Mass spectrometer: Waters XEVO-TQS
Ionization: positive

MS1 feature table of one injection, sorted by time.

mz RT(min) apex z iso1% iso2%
161.543 0.12 1.8e6 - - -
182.996 0.13 2.1e6 - - -
160.070 0.13 2.1e6 - - -
185.302 0.13 1.8e6 - - -
87.895 0.15 2.8e6 - - -
88.215 0.15 2.5e6 - - -
126.193 0.15 2.4e6 - - -
97.182 0.15 2.1e6 - - -
183.060 0.17 3.0e6 - - -
132.981 0.17 2.7e6 - - -
131.124 0.17 1.8e6 - - -
149.312 0.18 3.5e6 - - -
219.049 0.18 2.9e6 - - -
87.639 0.18 2.0e6 - - -
112.168 0.18 2.0e6 - - -
138.745 0.18 2.0e6 - - -
96.989 0.20 2.7e6 - - -
88.344 0.20 2.4e6 - - -
56.321 0.20 1.7e6 - - -
198.686 0.22 3.1e6 - - -
177.937 0.22 3.0e6 - - -
142.459 0.22 2.2e6 - - -
161.799 0.22 1.8e6 - - -
142.651 0.23 2.9e6 - - -
171.021 0.23 2.4e6 - - -
131.957 0.23 2.3e6 - - -
170.893 0.23 2.1e6 - - -
128.434 0.25 2.4e6 - - -
139.065 0.25 2.2e6 - - -
174.863 0.25 2.1e6 - - -
182.740 0.25 2.1e6 - - -
138.809 0.25 2.1e6 - - -
115.050 0.25 2.1e6 - - -
133.942 0.25 2.0e6 - - -
131.572 0.25 1.9e6 - - -
155.652 0.25 1.9e6 - - -
132.917 0.25 1.9e6 - - -
124.848 0.25 1.6e6 - - -
182.804 0.27 3.4e6 - - -
199.390 0.27 3.0e6 - - -
